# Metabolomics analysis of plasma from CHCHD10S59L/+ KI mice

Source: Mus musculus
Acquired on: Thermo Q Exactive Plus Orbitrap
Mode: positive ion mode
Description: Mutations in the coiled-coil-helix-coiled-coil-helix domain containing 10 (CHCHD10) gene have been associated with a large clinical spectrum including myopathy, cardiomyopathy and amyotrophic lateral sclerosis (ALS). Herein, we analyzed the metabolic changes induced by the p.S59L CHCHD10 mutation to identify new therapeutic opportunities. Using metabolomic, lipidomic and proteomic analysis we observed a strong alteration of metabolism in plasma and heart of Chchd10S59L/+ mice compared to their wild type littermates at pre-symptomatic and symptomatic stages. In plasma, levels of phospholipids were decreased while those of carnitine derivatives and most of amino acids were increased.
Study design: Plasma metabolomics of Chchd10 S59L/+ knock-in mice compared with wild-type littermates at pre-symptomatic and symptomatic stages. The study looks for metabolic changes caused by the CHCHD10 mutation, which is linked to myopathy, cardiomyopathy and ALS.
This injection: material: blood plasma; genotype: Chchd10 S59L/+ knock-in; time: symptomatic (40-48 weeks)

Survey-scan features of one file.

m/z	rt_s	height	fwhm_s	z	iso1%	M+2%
86.061	338	6.0e5	50	-	-	-
192.160	338	5.7e5	6	-	-	-
86.097	338	3.8e5	7	-	-	-
344.281	338	9.9e5	5	1	21	-
342.265	338	3.3e5	9	1	18	-
143.082	339	7.9e5	1	-	-	-
173.093	339	6.4e5	1	-	-	-
203.103	339	5.1e5	1	-	-	-
189.087	339	4.7e5	2	-	-	-
113.072	339	4.6e5	1	-	-	-
330.203	339	4.5e5	1	-	-	-
171.077	339	3.7e5	1	-	-	-
231.098	339	3.4e5	1	-	-	-
180.087	339	3.3e5	1	-	-	-
157.098	339	3.2e5	1	-	-	-
95.061	339	3.1e5	1	-	-	-
342.141	340	1.9e6	1	1	15	-
305.135	340	1.4e6	1	-	-	-
143.082	340	1.2e6	1	-	-	-
173.093	340	8.4e5	1	-	-	-
330.203	340	7.9e5	1	-	-	-
319.151	340	7.6e5	1	-	-	-
111.056	340	7.5e5	1	-	-	-
223.989	340	7.5e5	62	-	-	-
203.103	340	7.1e5	1	-	-	-
189.087	340	7.1e5	2	-	-	-
170.118	340	7.0e5	1	-	-	-
171.077	340	5.6e5	1	-	-	-
126.022	340	5.6e5	1	-	-	-
180.087	340	5.1e5	1	-	-	-
113.071	340	4.9e5	1	-	-	-
231.098	340	4.9e5	1	-	-	-
157.098	340	4.6e5	1	-	-	-
81.046	340	4.5e5	1	-	-	-
201.087	340	3.9e5	2	-	-	-
185.093	340	3.7e5	1	-	-	-
159.077	340	3.5e5	2	-	-	-
153.066	340	3.5e5	1	-	-	-
321.130	340	3.3e5	2	-	-	-
95.061	340	3.2e5	1	-	-	-
129.066	340	3.1e5	1	-	-	-
233.114	340	3.1e5	1	-	-	-
188.129	340	2.8e5	1	-	-	-
99.056	340	2.8e5	1	-	-	-
245.114	340	2.8e5	2	-	-	-
155.082	340	2.8e5	1	-	-	-
114.092	341	5.7e5	13	-	-	-
124.087	341	4.8e5	46	-	-	-
170.118	341	9.5e5	1	-	-	-
74.061	341	9.3e5	13	-	-	-
143.082	341	6.1e5	1	-	-	-
305.135	341	4.9e5	1	-	-	-
113.072	341	4.6e5	1	-	-	-
173.093	341	3.9e5	1	-	-	-
188.129	341	3.7e5	1	-	-	-
330.203	341	3.1e5	1	-	-	-
171.077	341	3.1e5	1	-	-	-
203.103	341	2.7e5	1	-	-	-
95.061	341	2.7e5	1	-	-	-
319.151	341	2.7e5	1	-	-	-
221.093	343	3.6e5	5	1	20	-
342.140	344	1.0e6	1	-	-	-
305.135	344	5.3e5	1	-	-	-
143.082	344	4.9e5	1	-	-	-
189.087	344	3.4e5	1	-	-	-
319.151	344	3.1e5	1	-	-	-
203.103	344	3.0e5	1	-	-	-
126.022	344	2.9e5	1	-	-	-
173.093	345	3.3e5	1	-	-	-
95.061	345	2.7e5	1	-	-	-
315.229	345	3.7e5	8	-	-	-
342.140	347	1.5e6	1	1	12	-
305.135	347	1.4e6	1	-	-	-
143.082	347	1.1e6	1	-	-	-
125.071	347	1.1e6	1	-	-	-
111.056	347	1.0e6	1	-	-	-
173.093	347	1.0e6	1	-	-	-
330.203	347	7.7e5	2	-	-	-
203.103	347	7.3e5	1	-	-	-
170.118	347	6.8e5	1	-	-	-
113.072	347	6.6e5	1	-	-	-
171.077	347	6.5e5	1	-	-	-
231.098	347	6.1e5	1	-	-	-
319.151	347	5.8e5	1	-	-	-
189.087	347	5.4e5	1	-	-	-
157.098	347	5.2e5	2	-	-	-
185.093	347	5.1e5	1	-	-	-
126.022	347	4.7e5	1	-	-	-
153.066	347	4.6e5	1	-	-	-
95.061	347	4.4e5	1	-	-	-
201.087	347	4.2e5	1	-	-	-
155.082	347	4.1e5	1	-	-	-
245.114	347	3.4e5	1	-	-	-
159.077	347	3.3e5	2	-	-	-
174.124	347	3.2e5	5	-	-	-
187.108	347	2.9e5	1	-	-	-
210.161	347	2.8e5	2	-	-	-
182.986	347	4.4e5	72	-	-	-
215.176	347	5.4e5	6	1	13	-
112.076	348	6.3e5	3	-	-	-
203.103	348	3.1e5	4	-	-	-
180.087	348	3.0e5	2	-	-	-
319.151	348	3.0e5	2	-	-	-
559.333	348	8.7e5	3	1	32	-
116.108	349	1.9e6	6	1	7	-
171.077	349	2.9e5	3	-	-	-
188.129	349	2.9e5	2	-	-	-
287.234	350	1.1e6	5	-	-	-
98.097	350	6.9e5	6	1	9	-
363.229	350	3.6e5	4	1	22	-
325.249	350	6.9e5	2	1	18	-
305.135	350	5.9e5	1	-	-	-
330.203	350	3.8e5	1	-	-	-
231.098	350	3.8e5	1	-	-	-
210.161	350	3.3e5	1	-	-	-
273.135	350	2.8e5	5	1	18	-
201.087	350	2.7e5	2	-	-	-
681.497	351	2.7e5	3	2	67	-
456.333	352	3.6e5	4	1	23	-
608.387	352	3.0e5	5	1	33	-
112.076	352	6.6e5	5	-	-	-
335.197	352	5.0e5	5	1	20	-
150.128	353	5.1e5	130	-	-	-
117.058	354	3.0e5	2	-	-	-
191.107	354	5.4e5	10	-	-	-
145.084	354	2.9e5	2	-	-	-
72.082	354	1.1e6	60	-	-	-
577.413	354	3.5e5	2	-	-	-
61.041	355	6.6e5	1	-	-	-
117.058	355	5.1e5	3	-	-	-
142.065	355	4.8e5	2	-	-	-
374.208	355	4.0e5	3	1	31	-
230.093	355	3.6e5	103	-	-	-
170.060	355	1.5e6	3	1	11	-
130.065	355	1.3e6	4	1	10	-
337.213	355	7.6e5	3	1	21	-
143.073	355	5.0e5	4	-	-	-
132.081	355	1.7e6	3	1	10	-
157.076	355	1.1e6	5	-	-	-
145.076	355	6.5e5	4	-	-	-
160.076	355	4.4e5	4	-	-	-
115.055	355	3.7e5	4	-	-	-
100.113	355	2.8e5	75	-	-	-
221.092	355	2.7e5	4	-	-	-
112.076	356	6.4e5	4	-	-	-
158.084	356	5.0e5	5	-	-	-
305.135	356	3.8e5	2	-	-	-
330.203	356	3.3e5	2	-	-	-
231.098	356	2.9e5	1	-	-	-
171.077	356	2.7e5	2	-	-	-
173.093	356	2.7e5	2	-	-	-
136.076	356	2.6e5	5	-	-	-
192.065	356	5.9e5	2	1	15	-
114.092	356	5.6e5	14	-	-	-
366.276	356	5.3e5	3	1	22	-
209.092	356	1.1e6	3	1	15	-
323.123	356	6.1e5	4	-	-	-
120.081	356	5.6e5	17	1	10	-
158.118	356	4.3e5	6	-	-	-
181.109	356	3.1e5	3	-	-	-
141.959	356	2.8e5	65	-	-	-
166.087	357	8.3e5	17	-	-	-
226.144	357	8.1e5	11	1	17	-
218.093	357	4.7e5	4	-	-	-
227.080	357	1.3e6	1	-	-	-
323.234	357	6.8e5	2	1	17	-
316.249	357	6.2e5	3	1	24	-
364.122	357	6.5e5	4	-	-	-
362.242	358	6.2e5	2	1	17	-
385.037	358	5.5e5	3	1	16	-
86.061	358	5.5e5	9	-	-	-
59.061	359	3.6e5	31	-	-	-
248.126	359	1.7e6	5	1	13	-
230.064	359	9.6e5	2	-	-	-
319.151	359	7.5e5	2	1	14	-
113.071	359	3.2e5	3	-	-	-
289.101	359	2.8e5	2	1	14	-
211.069	360	4.8e5	2	-	-	-
98.097	360	3.7e5	3	-	-	-
116.107	360	1.4e6	3	1	10	-
252.075	360	5.6e5	4	-	-	-
173.079	360	5.5e5	4	1	10	-
174.124	361	6.0e5	4	-	-	-
215.126	361	3.7e5	6	-	-	-
191.082	361	5.5e5	3	1	13	-
217.105	361	4.8e5	5	-	-	-
420.886	363	1.6e6	1	-	-	-
352.898	363	1.2e6	1	-	-	-
488.874	363	1.0e6	1	-	-	-
319.151	363	1.0e6	2	-	-	-
624.849	363	9.0e5	1	-	-	-
211.069	363	8.5e5	2	-	-	-
692.837	363	6.0e5	1	-	-	-
327.117	363	4.7e5	3	-	-	-
828.813	363	3.9e5	2	-	-	-
490.870	363	3.8e5	2	-	-	-
354.895	363	3.2e5	2	-	-	-
556.861	363	8.1e5	1	-	-	-
760.824	363	5.2e5	1	-	-	-
128.071	363	1.2e6	3	-	-	-
364.932	364	1.1e6	7	-	-	-
160.969	364	8.3e5	7	-	-	-
669.373	364	2.6e5	4	-	-	-
703.869	364	2.1e6	7	1	36	-
839.845	364	7.7e5	6	-	-	-
805.850	364	5.5e5	3	-	-	-
170.079	365	1.6e6	8	-	-	-
295.943	365	5.2e5	7	-	-	-
156.063	365	4.3e5	7	-	-	-
184.058	365	3.6e5	6	-	-	-
132.004	365	1.4e6	8	-	-	-
805.349	365	1.3e6	5	-	-	-
737.362	365	8.3e5	4	2	53	-
771.356	365	1.0e6	5	-	-	-
636.882	365	9.7e5	7	-	-	-
417.881	365	3.3e5	4	-	-	-
230.064	366	1.9e6	2	-	-	-
364.122	366	1.3e6	5	1	13	-
319.151	366	8.8e5	3	1	16	-
668.872	366	7.8e5	6	1	19	-
228.085	366	6.2e5	8	-	-	-
422.883	366	5.2e5	2	-	-	-
245.075	366	3.3e5	2	-	-	-
420.886	366	1.8e6	2	-	-	-
218.920	366	1.1e6	3	-	-	-
556.861	366	1.1e6	2	-	-	-
624.849	366	9.4e5	3	-	-	-
692.837	366	6.6e5	3	-	-	-
354.896	366	4.8e5	3	-	-	-
202.069	366	4.7e5	7	-	-	-
558.859	366	4.7e5	1	-	-	-
92.982	366	4.6e5	7	-	-	-
200.053	366	4.1e5	3	-	-	-
867.822	366	3.7e5	3	-	-	-
626.847	366	3.7e5	2	-	-	-
352.898	366	1.1e6	3	-	-	-
488.874	366	1.1e6	3	-	-	-
760.825	366	5.8e5	2	-	-	-
490.871	366	4.0e5	3	-	-	-
327.117	366	4.0e5	2	-	-	-
347.231	366	3.9e5	2	-	-	-
765.839	366	3.1e5	2	-	-	-
799.834	366	3.1e5	2	1	43	-
840.846	366	2.7e5	6	-	-	-
128.071	366	1.1e6	1	-	-	-
703.367	366	3.9e5	5	-	-	-
61.041	367	4.6e5	2	-	-	-
839.344	367	4.3e5	5	-	-	-
158.985	367	3.9e5	6	-	-	-
226.860	367	3.4e5	5	-	-	-
83.061	367	1.1e6	5	-	-	-
201.093	367	3.7e5	12	-	-	-
80.949	369	2.1e6	3	-	-	-
82.946	369	8.1e5	2	-	-	-
166.087	369	4.6e5	4	-	-	-
226.916	369	6.9e5	1	-	-	-
61.041	370	5.3e5	3	-	-	-
281.905	370	6.8e5	10	-	-	-
302.197	370	3.4e5	7	-	-	-
623.319	370	5.7e5	3	1	33	-
583.326	371	5.3e5	3	1	32	-
645.301	371	3.5e5	3	1	26	-
601.337	371	3.1e5	3	1	29	-
61.041	371	5.5e5	1	-	-	-
83.061	371	1.1e6	3	-	-	-
86.061	371	5.2e5	1	-	-	-
215.126	372	2.8e5	24	-	-	-
270.065	372	5.7e5	4	-	-	-
116.108	372	5.1e5	6	1	9	-
310.058	372	3.8e5	4	-	-	-
118.066	373	4.6e5	2	-	-	-
332.040	373	3.2e5	4	-	-	-
83.061	373	1.4e6	35	-	-	-
80.949	373	1.3e6	1	-	-	-
218.920	373	7.7e5	1	-	-	-
352.899	373	5.1e5	1	-	-	-
113.071	373	2.8e5	2	-	-	-
200.053	373	2.7e5	2	-	-	-
288.075	373	2.7e5	4	-	-	-
141.066	373	1.9e6	3	1	6	-
266.056	373	1.2e6	2	1	7	3
267.117	373	6.3e5	4	-	-	-
288.038	373	6.0e5	2	-	-	-
310.020	373	5.8e5	2	-	-	-
123.056	374	7.1e5	3	1	8	-
559.333	374	5.1e5	3	1	31	-
617.977	374	3.4e5	6	-	-	-
414.014	375	5.2e5	6	1	18	-
61.041	375	6.3e5	4	-	-	-
549.989	375	5.4e5	6	1	18	-
118.066	375	8.4e5	3	1	10	18
167.093	375	8.2e5	6	1	15	-
278.038	375	5.2e5	5	-	-	-
288.218	375	1.0e6	2	1	17	-
465.100	375	5.0e5	4	-	-	-
131.050	375	3.6e5	6	-	-	-
397.112	375	3.4e5	4	1	21	-
482.001	376	5.7e5	5	-	-	-
149.060	376	5.6e5	6	-	-	-
248.126	376	4.9e5	16	1	20	-
118.066	377	7.8e5	2	-	-	-
61.041	377	6.8e5	5	-	-	-
216.923	378	1.4e6	1	-	-	-
80.949	378	1.4e6	1	-	-	-
230.064	378	1.2e6	1	-	-	-
319.151	378	8.5e5	1	1	15	-
211.069	378	5.8e5	2	-	-	-
347.232	378	4.6e5	1	-	-	-
82.946	378	4.2e5	1	-	-	-
218.920	378	4.0e5	2	-	-	-
352.899	378	3.2e5	1	-	-	-
420.886	378	3.1e5	2	-	-	-
200.053	378	2.6e5	2	-	-	-
150.128	378	4.6e5	22	1	14	-
289.101	378	7.3e5	2	1	15	6
194.118	378	4.0e5	10	-	-	-
123.100	378	3.6e5	19	-	-	-
366.276	379	3.4e5	3	1	25	-
577.413	379	3.3e5	2	1	43	-
252.075	379	1.4e6	4	1	14	-
191.082	379	3.8e5	2	1	13	-
362.242	379	6.0e5	2	1	22	-
59.061	379	4.0e5	8	-	-	-
130.159	379	3.7e5	35	-	-	-
312.108	379	7.4e5	4	1	17	-
158.154	379	4.1e5	35	-	-	-
173.165	379	3.6e5	3	-	-	-
102.128	379	3.3e5	29	-	-	-
136.112	380	6.9e5	8	-	-	-
282.230	380	3.9e5	3	1	21	-
181.109	380	1.2e6	2	1	8	-
184.170	380	2.7e5	20	1	18	-
158.118	380	6.0e5	3	1	12	-
124.087	381	5.0e5	37	-	-	-
60.045	381	3.9e5	39	-	-	-
237.197	381	3.3e5	2	-	-	-
196.145	381	3.0e5	3	-	-	-
85.065	381	2.6e5	1	-	-	-
319.151	382	7.6e5	1	1	15	-
113.071	382	6.9e5	3	-	-	-
211.069	382	6.1e5	1	-	-	-
223.989	382	3.1e5	29	-	-	-
555.295	382	2.7e5	3	1	39	-
216.923	382	1.4e6	1	-	-	-
230.064	382	1.4e6	1	1	7	-
80.949	382	9.1e5	1	-	-	-
104.108	382	6.7e5	1	-	-	-
347.231	382	6.6e5	1	-	-	-
86.061	382	6.5e5	19	-	-	-
218.920	382	5.0e5	1	-	-	-
143.082	382	4.5e5	1	-	-	-
200.054	382	4.2e5	2	-	-	-
182.986	382	4.2e5	28	-	-	-
111.056	382	4.0e5	1	-	-	-
82.946	382	3.7e5	1	-	-	-
97.040	382	3.5e5	1	-	-	-
352.899	382	3.5e5	1	-	-	-
318.241	382	3.4e5	1	-	-	-
125.071	382	3.4e5	2	-	-	-
210.161	382	3.2e5	1	-	-	-
375.211	382	2.9e5	2	-	-	-
95.061	382	2.8e5	3	-	-	-
145.076	382	2.8e5	1	-	-	-
157.097	382	2.8e5	1	-	-	-
210.110	382	2.6e5	2	-	-	-
61.041	383	6.5e5	7	-	-	-
223.142	383	1.6e6	5	1	13	-
176.129	383	5.1e5	3	1	11	-
140.071	383	4.9e5	4	1	13	-
201.160	384	2.9e5	5	-	-	-
59.061	384	4.4e5	11	-	-	-
74.097	385	1.4e6	36	-	-	-
237.158	386	3.4e5	4	1	14	-
112.076	387	4.6e5	4	-	-	-
301.213	388	3.6e5	5	-	-	-
288.171	389	2.7e5	3	1	20	-
618.440	389	3.9e5	5	1	40	10
423.230	389	3.1e5	5	-	-	-
543.428	389	3.8e5	3	1	38	-
150.078	390	7.4e5	4	1	8	-
497.348	390	1.5e6	4	1	29	-
408.323	390	2.9e5	5	1	25	-
230.064	391	4.0e5	2	-	-	-
61.041	392	5.2e5	3	-	-	-
246.207	392	4.3e5	4	-	-	-
476.369	392	6.5e5	6	-	-	-
427.391	392	5.8e5	3	1	33	-
492.252	392	5.2e5	4	1	25	-
177.070	392	4.3e5	6	-	-	-
397.131	392	3.7e5	4	1	20	-
312.041	392	1.4e6	6	1	10	-
449.373	392	6.2e5	4	-	-	-
329.143	393	4.2e5	5	1	14	-
90.977	393	5.8e5	7	-	-	-
61.041	393	5.5e5	2	-	-	-
545.444	394	4.8e5	4	-	-	-
136.112	395	3.4e5	14	-	-	-
314.281	395	4.6e5	4	1	21	-
336.263	395	3.9e5	3	1	17	-
273.218	396	4.6e5	4	1	18	-
